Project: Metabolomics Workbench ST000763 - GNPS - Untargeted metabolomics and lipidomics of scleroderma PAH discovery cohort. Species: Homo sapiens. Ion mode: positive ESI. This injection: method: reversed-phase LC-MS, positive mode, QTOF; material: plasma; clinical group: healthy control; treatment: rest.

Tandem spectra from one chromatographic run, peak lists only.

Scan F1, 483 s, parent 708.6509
59.0618|21, 88.1135|1000,
89.1178|63, 262.2474|73,
551.3406|59, 593.4997|49,
602.5668|50, 603.5901|386,
621.5970|101, 663.4583|104,
667.2346|144, 667.2611|26,
691.4858|66, 708.6479|881

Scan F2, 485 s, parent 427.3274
83.0894|11, 88.1138|31,
100.1146|9, 102.1308|24,
118.9189|22, 121.0998|8,
139.1122|10, 162.9465|92,
184.0754|16, 185.1145|103,
203.1255|17, 222.0201|46,
264.2685|70, 295.2026|9,
315.2582|13, 326.2198|28,
340.2303|29, 406.3290|38,
412.3271|14, 418.3225|207,
418.8152|18, 427.3250|1000

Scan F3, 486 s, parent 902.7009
184.0728|139, 815.6979|678,
843.6135|45, 844.6763|17,
902.6938|1000

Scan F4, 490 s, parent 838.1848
654.6140|668, 655.6167|453,
778.6061|968, 779.6086|1000,
838.1818|407

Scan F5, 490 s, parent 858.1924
184.0738|208, 385.2751|33,
654.6315|39, 655.6177|37,
775.5309|37, 778.6104|205,
779.6120|132, 793.5790|30,
798.4416|29, 815.6940|334,
815.7334|84, 816.6791|47,
817.5786|33, 818.5965|33,
837.6777|1000, 838.6862|468,
839.6917|154, 840.6902|28,
840.7234|30, 841.6005|114,
841.6718|38, 858.1803|462

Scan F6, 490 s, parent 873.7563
184.0732|134, 786.6034|29,
815.6966|1000, 873.7457|290

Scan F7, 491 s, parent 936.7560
184.0733|67, 835.6255|28,
837.6795|28, 838.6593|29,
838.7142|22, 851.6741|210,
873.5963|20, 876.6762|49,
878.7005|1000, 936.7521|342

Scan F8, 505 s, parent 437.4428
88.1129|1000, 102.1283|30,
149.0227|153, 150.0233|65,
167.0335|36, 267.1467|26,
280.1598|23, 350.2189|65,
350.3379|148, 354.2063|34,
377.1924|28, 391.2876|27,
392.2864|201, 420.3267|74,
437.4469|806

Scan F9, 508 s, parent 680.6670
59.0632|85, 369.3482|25,
379.2917|10, 381.2953|15,
383.3116|17, 385.3394|19,
495.2664|68, 551.3301|87,
551.3620|12, 604.5856|23,
604.6130|14, 607.3804|81,
607.4024|50, 663.4542|416,
663.5583|16, 663.6456|11,
670.6056|20, 670.6298|14,
680.6641|1000

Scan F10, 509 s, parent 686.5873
149.0217|7, 343.0190|5,
369.3534|11, 385.3286|246,
431.0652|9, 635.3877|16,
651.4125|27, 651.5822|142,
651.6168|14, 668.6445|14,
669.4291|11, 669.5983|135,
669.6368|21, 684.4049|11,
686.5845|1000

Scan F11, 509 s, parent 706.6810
59.0629|76, 88.1140|8,
264.2647|7, 316.1924|8,
335.2244|11, 336.2219|7,
336.2407|14, 369.3577|11,
370.3495|9, 370.3645|9,
413.2684|6, 629.5039|7,
629.5480|11, 647.5480|11,
671.6212|15, 704.4346|8,
706.6799|1000

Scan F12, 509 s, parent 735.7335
59.0653|6, 88.1125|216,
102.1287|6, 184.0743|8,
262.2478|13, 264.2657|32,
280.2740|6, 590.4604|6,
630.6132|136, 630.6543|6,
640.1509|6, 648.6230|92,
735.7360|1000

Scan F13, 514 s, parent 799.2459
59.0624|66, 149.0226|108,
150.0301|16, 167.0334|34,
184.0703|31, 261.1481|19,
262.1551|17, 279.1634|45,
280.1622|18, 391.2837|274,
392.2867|277, 408.3061|20,
636.5889|11, 737.4269|19,
738.4219|12, 739.2703|10,
746.4792|10, 748.5090|10,
750.4816|15, 768.3475|10,
797.1087|10, 799.2450|1000

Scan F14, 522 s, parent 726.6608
88.1136|221, 102.1282|12,
308.2927|35, 310.3087|51,
335.1258|25, 336.1311|36,
357.2016|40, 357.2137|13,
358.2016|29, 369.3513|37,
370.3557|17, 371.3656|26,
414.2788|16, 441.2355|19,
453.3604|11, 621.6266|31,
685.4290|37, 685.5735|10,
708.6901|13, 709.5192|19,
709.5961|20, 726.6519|1000

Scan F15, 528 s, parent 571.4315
235.0507|90, 270.2498|26,
291.1134|219, 298.2791|24,
347.1761|864, 403.2394|517,
413.2649|82, 459.3034|1000,
571.4269|726

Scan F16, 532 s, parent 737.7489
88.1135|516, 264.2686|58,
614.6236|24, 632.6331|348,
650.6433|158, 735.3948|13,
737.7470|1000

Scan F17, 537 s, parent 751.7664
88.1130|290, 102.1284|34,
278.2828|22, 646.6473|154,
647.4681|31, 652.6592|51,
664.6570|45, 691.5054|42,
694.3523|30, 709.3839|57,
710.3827|967, 711.3861|72,
716.5795|27, 751.7629|1000

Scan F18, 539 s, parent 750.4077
88.1128|21, 709.3804|1000,
750.4052|184

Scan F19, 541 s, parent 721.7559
59.0629|114, 88.1133|299,
369.3461|37, 370.3527|90,
397.2718|64, 451.2184|215,
580.5391|192, 619.5085|28,
622.6324|43, 622.6624|31,
634.6251|24, 634.6493|97,
653.6533|91, 653.6763|46,
661.7748|37, 686.5541|36,
686.6060|34, 704.5624|34,
704.6220|24, 704.7194|29,
721.7543|1000

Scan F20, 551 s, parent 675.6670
281.2845|22, 360.3511|321,
638.5875|29, 640.6260|1000,
641.6883|34, 642.0887|41,
642.2872|63, 642.6672|156,
658.6373|66, 675.6630|80

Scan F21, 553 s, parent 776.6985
88.1118|80, 102.0932|26,
118.0867|31, 119.0889|28,
360.3487|94, 640.6276|1000,
658.6378|58, 675.6638|198,
680.6227|30, 716.5853|69,
759.6783|24, 759.7104|64,
759.7477|33

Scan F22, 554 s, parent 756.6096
100.1128|17, 337.2419|178,
338.2484|8, 397.2925|22,
416.3093|13, 636.5342|13,
696.5864|370, 754.1725|12,
756.6046|1000

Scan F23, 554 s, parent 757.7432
83.0868|19, 100.1136|260,
281.0541|7, 337.2387|29,
338.2408|25, 696.5681|7,
696.5897|8, 697.5891|99,
757.7444|1000

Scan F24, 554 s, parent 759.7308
100.1138|199, 101.1169|79,
102.0932|204, 102.1288|1000,
184.0747|236, 185.0773|50,
281.0460|39, 337.2434|179,
338.2453|32, 397.2912|37,
640.6317|345, 696.5835|249,
699.5674|31, 699.6047|31

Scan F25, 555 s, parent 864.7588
243.2122|39, 261.2214|89,
547.4872|22, 551.5066|248,
565.4786|25, 573.4893|346,
575.5052|41, 576.5341|24,
577.5175|76, 591.4948|64,
619.5178|18, 680.6190|83,
681.6087|19, 700.6668|30,
760.5623|37, 779.6021|27,
804.5519|33, 804.6157|19,
811.7159|100, 829.7245|805,
847.7281|46, 864.7565|1000

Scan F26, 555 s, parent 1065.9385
149.0228|79, 167.0339|24,
261.1508|31, 279.1557|47,
360.3503|45, 391.2832|1000,
408.3111|49, 639.6113|21,
640.6276|640, 658.6373|50,
675.6651|347, 1048.8409|20,
1065.9349|418

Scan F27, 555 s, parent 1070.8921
413.2654|726, 680.6202|834,
1070.8906|1000

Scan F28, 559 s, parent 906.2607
207.0326|8, 221.0841|29,
266.9987|7, 281.0515|36,
295.1045|12, 341.0181|41,
355.0703|108, 369.1228|6,
400.9855|5, 415.0362|10,
429.0885|171, 503.1071|15,
651.1420|7, 889.2320|13,
906.2596|1000

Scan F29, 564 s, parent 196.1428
54.9410|51, 69.9626|146,
71.9424|116, 73.0321|53,
88.1146|26, 110.9879|38,
112.0501|138, 113.9507|815,
137.1086|59, 154.0998|350,
154.9783|1000, 179.1120|55,
179.1217|24, 196.1421|566

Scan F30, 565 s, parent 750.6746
88.1125|194, 453.3916|6,
479.4079|19, 493.4266|12,
505.4243|9, 507.4416|25,
575.4988|8, 631.5338|6,
715.5852|9, 732.7185|13,
750.6719|1000

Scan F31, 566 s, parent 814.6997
184.0724|180, 197.0809|147,
198.0820|91, 261.2183|111,
263.2390|61, 515.4083|96,
517.4236|1000, 519.4399|923,
543.4359|144, 545.4614|53,
571.4706|132, 573.4836|61,
597.4871|636, 599.5030|590,
629.5296|58, 745.5183|84,
747.4944|66, 763.5092|50,
779.6245|52, 779.6484|144,
797.5766|57, 797.6558|673

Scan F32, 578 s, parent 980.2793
147.0634|5, 207.0358|7,
221.0835|26, 281.0511|53,
291.2325|11, 295.1041|11,
341.0159|24, 355.0695|60,
369.1212|8, 415.0340|13,
429.0884|107, 503.1060|80,
655.4921|16, 963.2502|15,
963.7277|132, 980.2766|1000

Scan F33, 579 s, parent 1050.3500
88.1121|135, 184.0724|121,
814.7063|12, 822.6437|9,
822.6680|9, 822.6882|12,
865.5487|9, 930.5880|13,
937.5134|9, 937.5496|13,
937.5732|58, 965.7392|10,
965.8006|10, 982.5204|13,
990.5131|29, 997.6153|33,
1033.6903|27, 1033.8242|13,
1050.3529|1000

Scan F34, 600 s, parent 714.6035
147.1155|26, 161.1322|32,
175.1506|23, 217.1962|22,
367.3362|146, 369.3521|1000,
385.3480|82, 714.6009|715

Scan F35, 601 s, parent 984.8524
899.7089|154, 901.7205|33,
902.7267|1000, 926.7191|195,
984.8527|312

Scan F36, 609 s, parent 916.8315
88.1134|192, 601.5187|20,
603.5330|139, 605.5500|39,
617.5138|6, 899.7596|24,
913.9062|5, 916.8247|1000

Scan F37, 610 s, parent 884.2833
563.5020|10, 575.4978|17,
578.8128|24, 579.8190|260,
580.8274|227, 581.8365|89,
582.8340|8, 585.4822|13,
587.5086|9, 589.5282|14,
597.4961|7, 599.4980|10,
610.8661|12, 611.8752|110,
612.8840|104, 613.8932|39,
614.8915|7, 866.7982|7,
866.8377|10, 867.7366|23,
877.7234|52, 884.2834|1000

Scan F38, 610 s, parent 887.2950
581.8362|189, 582.8391|362,
583.8419|28, 598.8665|7,
612.8713|11, 613.8924|86,
614.8964|172, 887.2997|1000

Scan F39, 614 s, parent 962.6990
877.7216|588, 904.7422|261,
927.7976|36, 945.8066|26,
962.7017|1000

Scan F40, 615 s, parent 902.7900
59.0627|10, 577.5148|9,
578.5104|9, 596.8549|16,
597.8629|297, 598.8651|158,
599.8729|10, 600.5048|14,
601.5105|39, 602.5166|56,
603.5230|74, 604.5294|57,
605.5338|52, 606.5441|25,
607.5485|17, 612.8794|8,
613.8909|156, 614.8959|79,
628.5317|12, 629.5276|9,
885.7664|89, 902.7980|1000

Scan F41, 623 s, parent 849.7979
548.4769|27, 549.4879|129,
550.4913|229, 551.5031|301,
552.5068|552, 575.5041|493,
576.5073|1000, 577.5152|114,
578.5218|241, 603.5364|21,
604.5369|52, 832.7433|27

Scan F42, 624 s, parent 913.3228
607.8544|49, 608.8605|443,
609.8668|490, 610.8731|430,
611.8793|307, 612.8857|195,
613.8917|90, 614.8950|12,
913.3187|1000

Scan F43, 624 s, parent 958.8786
59.0627|14, 60.0832|7,
102.1284|248, 601.5168|5,
603.5334|6, 941.7861|7,
958.8762|1000

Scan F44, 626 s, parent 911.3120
605.8382|14, 606.8475|155,
607.8564|201, 608.8613|166,
609.8651|132, 610.8735|117,
611.8793|75, 612.8871|44,
613.8912|14, 911.3116|1000

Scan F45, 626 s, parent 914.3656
608.8603|88, 609.8679|841,
610.8739|1000, 611.8792|771,
612.8855|423, 613.8920|182,
614.8987|27, 896.8719|23

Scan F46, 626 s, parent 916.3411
610.8730|55, 611.8799|477,
612.8863|458, 613.8924|197,
614.8931|30, 916.3393|1000

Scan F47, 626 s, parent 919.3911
612.8843|58, 613.8920|598,
614.8947|1000, 615.8969|82

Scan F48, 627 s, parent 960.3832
59.0640|40, 88.1129|37,
262.9908|9, 323.0891|27,
612.8824|14, 613.9084|23,
655.6429|19, 673.5223|19,
907.8053|6, 925.7877|68,
925.8149|8, 925.8547|11,
943.7740|66, 943.8150|63,
956.7610|17, 956.8018|32,
960.3912|1000

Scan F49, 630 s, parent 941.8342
59.0630|18, 593.5375|5,
594.5300|5, 600.5081|7,
618.5489|9, 619.5525|6,
620.5690|6, 642.5528|8,
644.5678|14, 856.7453|224,
881.7529|11, 924.8015|19,
938.8273|7, 941.8281|1000

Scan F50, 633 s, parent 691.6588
135.1169|38, 147.1166|50,
149.1323|25, 161.1324|60,
162.1358|22, 175.1480|34,
189.1639|25, 203.1792|24,
215.1790|24, 233.2262|30,
243.2108|45, 244.2139|30,
257.2260|26, 259.2415|28,
287.2731|27, 288.2765|23,
369.3498|889, 370.3534|1000,
674.5930|64

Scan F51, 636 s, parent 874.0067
252.2683|47, 573.4992|247,
574.5018|195, 574.5897|1000,
575.4889|389, 576.4971|283,
576.5223|208, 576.5867|106,
577.5139|142, 600.4722|36,
600.5012|648, 600.6140|108,
601.5270|163, 602.5128|72,
856.7516|302, 856.7740|86,
856.8217|389, 856.8459|65,
856.8756|173

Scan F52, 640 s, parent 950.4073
612.8939|18, 613.8887|186,
614.9006|23, 644.9438|39,
645.9482|407, 646.9478|33,
950.4079|1000

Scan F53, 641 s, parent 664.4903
88.1129|26, 102.1313|33,
233.2258|28, 369.3507|1000,
377.2653|23, 552.3385|36,
563.4061|36, 577.4246|58,
608.3833|68, 629.5344|135,
646.5616|38, 647.4454|60,
647.5522|54

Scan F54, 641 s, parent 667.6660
135.1173|30, 147.1173|40,
161.1328|47, 175.1485|26,
233.2268|22, 243.2111|34,
244.2150|22, 259.2429|21,
287.2740|21, 369.3510|845,
370.3548|1000

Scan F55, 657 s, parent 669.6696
147.1167|24, 161.1326|27,
369.3523|706, 370.3560|1000

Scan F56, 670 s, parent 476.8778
86.1001|126, 105.0325|209,
128.9534|135, 154.9692|169,
263.0139|661, 334.9447|124,
338.8402|1000, 356.9272|128,
358.9513|129, 393.2235|269,
394.1883|135, 398.8343|712,
398.8500|814, 399.0003|407,
416.8484|555, 416.9911|139,
420.8143|557, 440.8845|428,
441.3389|428, 458.8051|728,
460.2748|255, 460.3073|146

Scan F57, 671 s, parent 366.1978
88.1131|780, 201.0465|98,
279.0937|1000, 331.2554|43,
349.2723|24, 366.1997|329

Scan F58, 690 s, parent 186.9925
60.0839|39, 67.9387|36,
84.0831|26, 85.0387|30,
85.9476|72, 103.0509|36,
104.9924|1000, 110.9586|34,
113.9413|28, 113.9751|30,
127.0875|47, 127.1227|28,
127.9561|413, 128.0688|30,
128.0898|58, 145.0974|329,
145.9641|81, 169.0864|26,
169.9668|539, 170.1233|33,
172.1048|27, 186.9946|705

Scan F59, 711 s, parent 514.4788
88.1134|797, 102.1275|31,
116.1413|27, 413.2668|387,
436.8346|31, 479.2993|18,
497.3844|17, 514.4840|1000

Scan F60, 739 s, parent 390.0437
88.1135|1000, 102.1276|257,
107.9656|117, 276.8979|144,
285.9464|131, 294.9139|267,
303.1895|75, 304.9549|151,
304.9700|196, 307.2247|91,
312.9368|214, 329.8686|329,
329.9567|227, 346.0247|80,
348.9856|153, 349.0526|129,
349.0684|64, 355.0749|228,
355.2449|98, 355.2847|561,
373.2392|275, 373.3131|342
